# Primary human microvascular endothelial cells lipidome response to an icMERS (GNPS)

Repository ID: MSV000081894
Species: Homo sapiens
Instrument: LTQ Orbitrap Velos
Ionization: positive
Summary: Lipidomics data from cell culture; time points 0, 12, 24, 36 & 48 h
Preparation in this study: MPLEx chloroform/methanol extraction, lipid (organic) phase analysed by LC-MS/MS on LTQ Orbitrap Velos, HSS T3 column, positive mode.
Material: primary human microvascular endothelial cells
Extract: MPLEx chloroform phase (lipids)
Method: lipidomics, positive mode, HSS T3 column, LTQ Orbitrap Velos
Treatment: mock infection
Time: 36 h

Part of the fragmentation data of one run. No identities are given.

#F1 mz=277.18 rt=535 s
# ProductMz  relative abundance [%]
109.1242  4
137.0883  10
149.0658  6
151.1638  1
155.0974  16
161.0786  1
163.1327  1
165.0490  4
191.1451  1
193.2109  2
203.1712  2
207.0420  1
215.1366  2
217.1974  5
219.1262  3
221.1271  38
231.2519  2
233.2730  2
235.1343  1
241.2816  2
249.1946  3
259.1962  100

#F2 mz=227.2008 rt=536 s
# ProductMz  relative abundance [%]
95.0855  13
97.1010  2
99.0802  3
107.0855  6
109.1013  15
111.1168  2
121.1013  12
123.0806  3
123.1169  10
125.0965  3
127.1118  3
135.0808  5
135.1171  11
139.1123  3
149.1328  14
151.1485  32
185.1325  2
191.1799  31
199.1143  3
209.1541  3
209.1908  4
227.2009  100

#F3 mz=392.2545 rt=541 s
# ProductMz  relative abundance [%]
207.1134  6
224.1399  3
290.1866  2
308.1976  100
374.2448  40
392.2550  21

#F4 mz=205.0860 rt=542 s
# ProductMz  relative abundance [%]
56.0530  1
99.0457  1
107.1038  1
135.1539  20
147.0966  4
149.0128  100
159.0590  1
161.1836  3
177.2016  12
187.2248  17

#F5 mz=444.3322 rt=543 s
# ProductMz  relative abundance [%]
121.0650  31
133.0862  48
147.0808  6
163.1119  1
165.0913  51
177.1125  9
183.1037  1
191.1070  2
209.1177  25
221.1399  1
227.1284  7
233.1908  17
271.1555  5
277.2167  29
315.1807  100
321.2435  3
343.1279  2
360.1184  1
427.3064  10

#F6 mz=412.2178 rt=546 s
# ProductMz  relative abundance [%]
255.2044  3
279.2295  2
311.2645  3
323.2747  4
327.3069  4
328.2770  9
329.2583  12
337.2032  6
338.2301  13
351.4053  3
352.3303  3
355.2150  3
356.1546  11
366.2809  3
367.2788  6
375.2712  2
376.3910  2
377.3399  4
393.2838  23
394.2729  32
395.2584  21
412.2128  100

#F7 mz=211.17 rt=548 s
# ProductMz  relative abundance [%]
95.0855  9
97.1012  5
109.0649  3
109.1013  14
111.1169  1
113.0598  2
119.0495  1
123.0807  9
123.1171  7
127.0756  11
137.0964  4
137.1331  1
141.0914  7
147.1174  1
151.1123  3
151.1484  1
155.1073  2
165.1643  16
175.1487  1
193.1231  2
193.1590  3
211.1698  100

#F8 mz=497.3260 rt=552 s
# ProductMz  relative abundance [%]
305.3477  5
311.2918  6
339.1504  5
365.3302  7
367.2889  9
381.2866  6
395.3709  6
409.4015  9
410.2632  100
423.3558  9
437.4751  11
439.4365  27
451.2949  5
452.2776  8
454.7875  7
461.3586  7
465.4942  7
467.3595  13
479.2835  50
480.4306  16
482.5282  5
488.6835  7

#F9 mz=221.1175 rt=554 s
# ProductMz  relative abundance [%]
99.0441  1
119.0493  1
125.0597  1
133.0651  1
133.1013  1
135.0808  2
137.0601  5
147.0807  3
149.0602  1
149.0971  1
151.0759  4
151.1121  1
161.0966  2
165.0551  28
165.0918  3
175.1121  3
179.1071  15
193.1227  10
203.1076  2
203.1436  3
203.1798  1
221.1178  100

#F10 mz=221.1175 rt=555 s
# ProductMz  relative abundance [%]
99.1314  2
123.1447  2
133.1121  1
135.1381  2
137.1795  4
147.1321  3
149.1565  4
151.1327  2
161.0473  3
165.0701  100
177.1730  4
179.1940  8
193.2350  12
203.1617  45

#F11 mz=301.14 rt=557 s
# ProductMz  relative abundance [%]
123.1061  6
135.1149  6
149.0637  10
177.2269  6
179.1685  12
187.1779  16
201.1465  7
203.1496  17
217.2264  6
227.2750  6
231.1753  6
240.2685  40
241.2337  13
243.1160  13
245.1786  17
255.2901  15
257.1807  8
259.1798  16
265.2588  7
273.1882  10
283.1963  100
284.2589  22

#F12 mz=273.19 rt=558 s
# ProductMz  relative abundance [%]
123.1293  2
133.0702  1
135.1759  3
137.0570  1
149.0387  13
161.0966  3
171.1219  6
175.1874  3
177.2086  5
185.1783  3
189.0596  5
191.0615  1
203.1800  10
205.2365  2
213.2072  7
215.2183  6
217.1544  16
227.2670  6
231.1241  12
245.1953  11
255.1652  100
256.1941  12

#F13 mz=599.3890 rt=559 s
# ProductMz  relative abundance [%]
159.1620  7
184.2014  29
202.1858  2
216.1407  55
298.2486  100
302.3214  19
385.2910  57
386.3334  3
393.3520  2
416.3578  20
459.3768  4
467.3948  43
468.4348  3
499.4284  34
541.4462  7
543.3371  2
567.4003  3
569.7254  4
570.4421  3
581.5551  5
582.5279  10
590.8024  3

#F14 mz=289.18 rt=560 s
# ProductMz  relative abundance [%]
121.1015  1
135.0808  4
149.0601  11
149.0968  1
167.1072  2
175.1125  1
187.1123  2
191.1074  1
201.1287  2
205.0857  1
205.1220  2
215.1436  2
219.1021  2
229.1592  1
231.1389  3
233.1175  2
233.1541  4
243.1749  6
261.1848  1
271.1701  16
271.2064  4
289.1791  100

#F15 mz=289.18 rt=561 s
# ProductMz  relative abundance [%]
121.0676  2
135.1624  3
149.1195  14
161.1598  3
167.1523  14
189.1526  3
191.1275  6
201.2298  3
203.1208  4
205.1031  5
215.2510  4
217.1943  3
219.1849  5
229.2566  5
231.2734  8
233.1537  19
243.2298  12
245.3080  3
247.2271  5
253.2327  4
271.2187  100
272.2482  8

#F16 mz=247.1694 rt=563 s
# ProductMz  relative abundance [%]
125.0963  4
135.0808  6
147.0808  2
149.0600  8
149.0964  5
159.0809  2
161.0966  2
163.0757  4
163.1121  8
173.0965  4
175.1120  4
177.0915  26
187.1124  3
189.1280  4
191.1071  23
191.1436  2
201.1280  7
203.1435  3
219.1385  3
219.1750  2
229.1593  15
247.1698  100

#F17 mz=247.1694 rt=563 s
# ProductMz  relative abundance [%]
119.0869  1
124.1477  3
133.1165  1
135.0544  7
137.1786  2
149.1043  14
151.1674  2
159.1224  2
161.1055  2
163.1230  8
173.1567  5
175.1258  8
177.1226  48
187.1441  5
189.1425  20
191.1020  74
201.1305  8
203.1175  8
205.1633  4
219.1678  12
229.1617  100
230.0414  2

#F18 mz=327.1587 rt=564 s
# ProductMz  relative abundance [%]
98.9841  3
105.0700  1
121.0285  4
149.0600  52
177.0550  8
177.0915  2
205.0864  100
281.1177  3
309.1493  44

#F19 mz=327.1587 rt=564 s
# ProductMz  relative abundance [%]
123.0516  1
149.0604  45
177.2209  1
197.2257  1
205.0902  100
251.0053  4
253.2373  2
267.1724  3
271.1100  2
281.2215  2
285.3306  1
291.3217  3
299.2846  1
309.1656  57
310.3002  1

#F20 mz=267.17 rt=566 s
# ProductMz  relative abundance [%]
95.0855  3
98.9842  100
109.1013  5
113.0596  2
119.0494  11
121.1015  2
123.0805  3
123.1173  3
135.1171  2
137.0966  2
149.1328  2
151.1486  2
155.0472  7
169.0869  2
191.1797  2
209.1904  3
211.1099  2
225.1281  2
225.2223  3
231.2110  1
249.1855  3
249.2214  2

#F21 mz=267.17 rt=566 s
# ProductMz  relative abundance [%]
98.9855  10
119.0409  3
127.1365  1
131.1320  2
139.0852  1
149.1075  2
155.0006  25
161.1422  1
163.1982  2
165.1226  3
169.1786  2
175.2032  2
183.1075  1
207.2105  2
209.1575  7
211.0484  100
221.1911  2
223.1845  1
225.1053  4
231.1606  14
235.0871  2
249.1869  33

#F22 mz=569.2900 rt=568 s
# ProductMz  relative abundance [%]
135.0443  41
159.1665  9
173.1592  8
265.1222  25
283.2349  10
285.1570  100
325.2124  93
327.1628  40
356.3273  4
457.3258  9
485.5412  6
486.4432  16
487.4810  5
497.5644  7
509.4093  6
523.5278  3
533.3795  5
537.4092  3
538.7402  4
551.4355  12
552.4806  12
560.5634  68

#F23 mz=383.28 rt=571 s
# ProductMz  relative abundance [%]
109.1011  2
111.0440  5
119.0493  16
121.0650  47
133.0862  27
147.0807  6
149.0601  9
149.0966  3
163.1120  5
165.0914  59
177.1123  7
183.1022  6
191.1064  3
209.1178  20
227.1278  6
233.1906  7
247.2420  3
271.1547  100
277.2167  13
323.2276  3
347.2596  3
383.2791  15

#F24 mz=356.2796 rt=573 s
# ProductMz  relative abundance [%]
205.1557  2
227.1285  100
233.1306  2
234.1486  3
295.9606  1
299.2118  1
300.2162  4
320.2901  7
321.2382  4
339.2599  57
339.9196  1

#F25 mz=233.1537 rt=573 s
# ProductMz  relative abundance [%]
111.0439  1
111.0804  1
121.1015  1
135.0807  5
135.1171  1
149.0600  12
149.0965  1
149.1329  1
159.0807  1
163.1120  3
163.1485  1
173.0965  1
175.1120  1
177.0914  4
177.1277  1
177.1642  1
187.1122  2
191.1071  1
205.1228  6
215.1066  1
215.1435  7
233.1536  100

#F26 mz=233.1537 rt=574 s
# ProductMz  relative abundance [%]
69.0669  2
104.9877  1
109.1407  9
111.0770  5
119.0921  1
123.1563  7
135.0645  44
145.1279  2
149.0932  46
151.1241  4
159.1313  3
163.1688  66
165.2147  2
173.1786  7
175.1269  8
177.0953  51
187.1830  12
189.1750  5
191.1813  33
205.1856  27
215.1395  100

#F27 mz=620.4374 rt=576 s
# ProductMz  relative abundance [%]
121.0650  24
131.0706  7
133.0863  100
147.0808  15
149.0963  5
163.1123  3
165.0914  34
167.1069  4
175.0968  4
177.1126  28
191.1071  6
209.1178  14
211.1335  3
221.1391  4
233.1906  52
259.2061  9
275.2372  3
277.2168  93
303.2326  3
321.2431  9
491.2864  5
603.4105  5

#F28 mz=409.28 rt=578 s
# ProductMz  relative abundance [%]
123.1528  6
210.1553  5
221.2653  3
239.2500  4
287.2595  4
293.2491  3
295.3344  3
307.3200  4
309.2720  5
321.3755  6
323.2855  3
335.3087  6
336.2939  3
349.4115  5
351.3404  6
363.3063  8
373.4207  13
374.4020  8
377.0277  3
390.3659  5
391.3559  100
392.3274  40

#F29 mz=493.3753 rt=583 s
# ProductMz  relative abundance [%]
102.1296  80
321.2711  3
325.3074  2
335.2127  2
361.1707  2
374.3780  3
375.2720  2
377.3226  3
381.4351  3
392.2772  100
405.4933  3
406.3014  2
417.3759  4
419.3983  2
433.3486  9
435.2864  11
447.5196  3
448.3722  10
463.5283  4
475.3086  29
476.3467  23
484.6880  10

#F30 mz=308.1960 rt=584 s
# ProductMz  relative abundance [%]
102.0913  9
109.1013  1
123.0554  4
123.1169  1
124.0396  1
151.0505  1
207.1133  100
224.1398  73
225.1240  3
234.1245  3
290.1872  8
291.1710  3
308.1974  82

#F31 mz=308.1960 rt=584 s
# ProductMz  relative abundance [%]
123.1423  1
149.1402  1
207.1587  100
224.1845  46
225.1552  8
230.9998  1
252.2644  1
273.3354  1
289.3627  2
290.2571  23
291.2077  19

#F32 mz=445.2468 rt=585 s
# ProductMz  relative abundance [%]
199.2400  2
227.1907  4
316.3046  1
344.3590  1
383.2372  2
387.2910  2
388.3891  1
401.3640  1
411.3267  1
428.3306  15
429.3303  100
430.2128  5
437.8086  31

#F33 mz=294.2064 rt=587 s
# ProductMz  relative abundance [%]
203.1174  1
221.1082  97
238.2105  1
277.1817  100

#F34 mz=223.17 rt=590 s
# ProductMz  relative abundance [%]
121.1395  4
123.1320  6
124.1191  1
125.1022  4
127.1683  2
135.1680  3
139.1831  10
149.1597  13
153.1963  9
163.1414  6
165.1849  19
166.1068  3
167.1969  16
177.1996  23
179.2005  3
181.1540  7
194.2185  1
195.2120  8
205.1620  100
205.9453  3
207.0758  4
209.0376  1

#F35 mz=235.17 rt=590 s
# ProductMz  relative abundance [%]
95.0856  3
97.1011  3
113.0598  4
123.0444  3
135.0808  9
137.0601  4
147.0810  4
149.0602  5
149.0964  2
151.0758  15
161.0966  7
165.0914  25
175.1122  8
179.1072  13
189.1281  3
189.1644  2
193.1227  4
207.1750  3
217.1223  3
217.1595  9
217.1959  4
235.1700  100

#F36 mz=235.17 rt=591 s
# ProductMz  relative abundance [%]
97.0887  20
113.0644  17
121.1329  4
133.0593  2
135.0601  23
137.0630  9
147.1813  5
149.1723  14
151.1313  29
161.0904  9
165.1275  35
167.1757  7
173.1428  3
175.0602  14
177.1423  10
179.1013  38
189.1282  12
191.1573  4
193.1428  14
199.1395  4
207.1447  12
217.1321  100

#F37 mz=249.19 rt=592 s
# ProductMz  relative abundance [%]
113.1505  2
119.1040  1
133.1321  2
135.1683  11
149.1017  13
151.0722  8
161.2044  15
163.1212  25
165.1504  10
167.1127  2
176.1810  9
179.0854  23
189.1256  4
191.1562  14
193.1018  20
203.2528  15
205.2413  3
207.2070  5
213.2016  5
217.2623  3
221.1991  9
231.1999  100

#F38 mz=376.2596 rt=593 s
# ProductMz  relative abundance [%]
123.1621  2
157.1378  1
168.1917  1
209.1763  4
213.0743  1
241.2523  1
274.1380  1
275.2473  2
291.1669  2
292.1774  11
293.2101  34
302.2087  21
303.1987  2
306.3394  3
313.2768  2
318.2747  1
319.2731  1
331.3048  1
341.3070  1
358.2885  31
359.2158  13
376.2592  100

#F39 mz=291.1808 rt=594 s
# ProductMz  relative abundance [%]
109.1133  6
133.0408  8
135.1322  3
149.0235  11
151.1187  41
169.1228  32
179.0714  27
189.2115  3
191.0794  3
203.1977  4
205.2312  3
207.2217  7
221.1057  33
231.1563  6
233.1835  6
235.0395  76
245.2426  7
249.1871  5
255.2072  4
263.2572  4
273.1849  100
274.2010  5

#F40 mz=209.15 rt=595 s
# ProductMz  relative abundance [%]
56.9183  2
97.0778  3
100.1375  2
111.1526  2
121.1390  15
123.0913  8
125.1586  8
139.1498  4
147.1488  1
149.0228  44
150.0841  1
151.1431  7
153.1899  10
167.1163  31
173.1873  3
181.1659  5
191.1185  100

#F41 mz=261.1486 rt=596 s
# ProductMz  relative abundance [%]
135.0809  12
139.0758  6
147.0808  5
149.0601  21
149.0965  7
159.0810  9
163.1121  5
173.0966  14
175.1123  7
177.0916  17
187.1123  21
191.1072  16
201.1281  20
205.0867  9
205.1229  9
215.1436  70
219.1020  6
233.1180  8
233.1535  7
243.1387  35
243.1750  9
261.1490  100

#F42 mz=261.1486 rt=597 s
# ProductMz  relative abundance [%]
121.1629  5
123.1338  4
135.1407  8
138.9698  12
149.1947  12
151.0491  3
159.1677  2
163.1131  5
173.2062  5
175.1574  12
177.1050  10
189.2218  4
191.1328  44
201.2521  10
203.2049  15
205.2336  25
215.1425  60
217.2329  7
219.1271  9
225.2082  3
233.1345  15
243.2004  100

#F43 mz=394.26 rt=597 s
# ProductMz  relative abundance [%]
136.1404  1
207.1135  2
209.1184  2
281.1950  3
282.2012  1
308.1977  15
309.2008  41
310.2032  100
374.2443  4
375.0276  1
376.2504  69
394.2616  78

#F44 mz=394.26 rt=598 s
# ProductMz  relative abundance [%]
281.2427  2
282.2863  1
292.2841  1
308.2715  2
309.2316  6
310.2515  10
374.2975  6
375.3839  20
376.3035  100
377.2767  7

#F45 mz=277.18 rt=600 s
# ProductMz  relative abundance [%]
109.1014  2
127.1118  1
135.0808  1
137.0965  1
149.0601  3
149.0968  1
155.1071  6
163.0759  1
165.0551  8
165.0915  3
175.1120  1
193.0864  1
193.1228  3
203.1070  1
219.1389  1
221.1178  63
231.1759  1
233.1907  2
249.1858  1
259.1701  3
259.2076  1
277.1805  100

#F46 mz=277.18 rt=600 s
# ProductMz  relative abundance [%]
109.0633  2
123.1615  2
135.1147  2
149.0707  6
151.1209  3
155.1123  24
165.0622  10
179.1533  2
191.1549  2
193.1182  4
203.1509  4
207.1171  2
217.1728  3
219.0952  6
221.1283  100
231.2062  5
233.2245  4
235.2063  3
241.2380  3
249.2159  7
259.1714  30
260.0981  2

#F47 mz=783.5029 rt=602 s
# ProductMz  relative abundance [%]
227.2774  3
308.2151  3
374.3233  20
390.2889  2
391.7476  15
392.3545  100
393.1658  2
395.2523  2
401.2965  2
499.2763  3
637.3773  2
667.4712  2
683.5735  2
695.5696  3
725.4991  4
747.4393  3
748.2939  3
751.4935  3
753.7506  2
755.0394  2
765.4701  12
766.2936  9

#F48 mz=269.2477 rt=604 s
# ProductMz  relative abundance [%]
109.1344  38
123.1496  31
135.1281  3
137.1415  30
139.1591  3
141.1799  4
149.1890  8
165.2058  5
177.1766  10
181.2120  4
191.2371  13
193.1542  6
207.2091  5
209.2190  4
211.1371  6
213.1705  7
223.2473  14
227.2326  3
233.2277  99
241.2768  3
251.2237  100
252.0526  3

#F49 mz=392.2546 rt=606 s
# ProductMz  relative abundance [%]
207.1134  6
224.1399  3
290.1867  2
308.1974  100
374.2445  41
392.2550  20

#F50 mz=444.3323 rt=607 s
# ProductMz  relative abundance [%]
93.0699  1
121.0651  34
133.0863  52
147.0809  6
149.0964  2
163.1127  1
165.0915  50
177.1127  11
191.1070  1
209.1179  24
221.1380  1
227.1290  6
233.1908  18
263.2374  1
271.1546  7
277.2169  30
307.2641  2
315.1809  100
321.2430  3
427.3068  11

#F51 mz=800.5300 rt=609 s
# ProductMz  relative abundance [%]
348.3360  11
349.4313  11
377.2814  17
408.4891  12
409.3896  16
447.7046  14
515.7017  19
615.5767  28
649.2367  10
669.7164  12
673.0877  14
702.6666  14
731.3312  11
739.1937  17
757.3723  20
764.5587  37
765.7108  57
770.4964  10
782.8719  83
783.6477  100
791.6245  86
792.3463  20

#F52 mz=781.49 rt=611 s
# ProductMz  relative abundance [%]
229.9617  3
253.0808  3
273.2555  3
306.2178  4
368.0589  2
390.2991  100
392.2424  2
532.3201  3
582.3534  3
596.5869  9
683.5763  7
721.5446  4
723.0932  4
736.6326  3
743.0977  3
745.4066  5
746.5088  5
751.0801  13
751.7244  6
763.4265  8
764.5358  13
772.8193  2

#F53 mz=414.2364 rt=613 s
# ProductMz  relative abundance [%]
195.1216  5
249.1844  5
255.2840  5
263.2582  17
281.2444  7
307.2489  9
313.2489  12
314.2552  10
324.2596  7
325.3022  5
339.3386  9
341.4220  6
351.3725  14
354.3266  6
356.1732  24
357.1724  9
369.2595  33
379.3280  14
395.3525  12
396.3122  60
397.2948  100
405.9770  9

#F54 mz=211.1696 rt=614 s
# ProductMz  relative abundance [%]
91.0542  1
95.0492  1
95.0855  9
97.1012  5
109.0649  3
109.1013  15
111.1169  2
113.0599  2
123.0807  10
123.1170  9
127.0756  12
137.0965  4
137.1326  1
141.0913  8
151.1122  3
151.1482  1
155.1072  4
165.1642  18
169.1230  1
193.1226  1
193.1592  3
211.1697  100

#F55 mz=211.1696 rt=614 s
# ProductMz  relative abundance [%]
99.1167  2
109.1055  22
111.1228  5
123.1016  21
127.0616  17
129.1516  3
133.1495  2
135.1013  2
137.0777  13
141.0615  15
147.1721  4
149.1550  2
151.1398  6
153.1223  2
155.0806  15
165.1802  100
169.1673  4
175.2267  8
193.1772  41
194.1307  2

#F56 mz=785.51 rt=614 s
# ProductMz  relative abundance [%]
94.8815  2
95.0645  2
95.9663  2
133.0861  22
139.0728  9
152.0816  2
152.0906  2
169.7904  3
177.1130  8
181.8421  2
207.9991  4
227.2010  100
244.0175  2
353.1872  3
509.7126  3
526.8978  2
565.0028  3
592.5658  3

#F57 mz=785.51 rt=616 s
# ProductMz  relative abundance [%]
227.2384  27
374.3576  5
392.2292  11
393.3907  16
394.3991  19
408.2643  4
589.0594  4
633.1286  4
687.5334  4
724.2017  5
725.6014  48
727.5176  6
733.3596  9
747.2188  5
749.3955  6
755.2511  29
756.2874  6
767.5135  16
768.6420  100
769.5829  6
777.0126  18
777.6245  4

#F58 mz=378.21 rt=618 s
# ProductMz  relative abundance [%]
97.1196  7
99.0717  7
101.1168  7
123.0823  9
193.1207  8
247.9995  10
266.1675  100
276.1701  7
277.3295  7
293.2230  7
294.2247  30
295.2567  14
303.2023  11
304.3749  22
318.0387  7
332.2664  11
333.2436  25
342.1740  10
343.1909  8
359.3270  14
360.3004  88
361.2696  36

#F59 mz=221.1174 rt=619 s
# ProductMz  relative abundance [%]
125.0599  1
133.1015  1
135.0808  1
137.0601  6
147.0807  2
151.0758  2
151.1120  2
161.0963  1
165.0551  21
165.0917  1
175.1120  2
179.1071  7
193.1227  13
203.1071  1
203.1439  1
221.1177  100

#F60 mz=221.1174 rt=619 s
# ProductMz  relative abundance [%]
119.1602  2
123.1015  1
133.1232  2
137.1801  3
149.1367  2
161.1994  2
163.1756  6
165.0876  100
179.2150  8
193.1662  16
203.1803  30

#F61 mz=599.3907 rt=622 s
# ProductMz  relative abundance [%]
166.1013  5
184.1494  47
216.2237  11
285.1683  2
298.1883  100
302.2794  3
385.2643  22
460.5118  6
467.3040  7
469.4217  1
499.2991  20
500.3129  2
523.2939  1
541.2949  2
543.4376  1
553.3531  1
557.4786  3
564.3733  3
570.0284  2
581.3333  6
582.4677  4
590.5670  2

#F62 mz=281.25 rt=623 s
# ProductMz  relative abundance [%]
123.1349  13
145.1191  6
149.1490  8
151.0943  8
153.1833  3
161.2017  3
167.1286  3
169.2029  4
179.2302  4
197.2367  5
205.1587  11
206.1352  12
207.0799  30
221.2641  4
223.2818  12
225.1689  7
235.2086  8
239.1765  6
245.2433  34
253.2867  3
263.2191  100
264.1789  5

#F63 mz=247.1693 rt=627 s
# ProductMz  relative abundance [%]
125.0963  4
135.0809  4
149.0600  9
149.0965  4
151.0758  1
159.0807  1
161.0964  1
163.0759  3
163.1121  6
173.0965  3
175.1121  3
177.0915  30
187.1121  2
189.1278  2
191.1071  18
200.1200  1
201.1280  7
203.1436  4
219.1386  2
229.1232  1
229.1593  14
247.1698  100
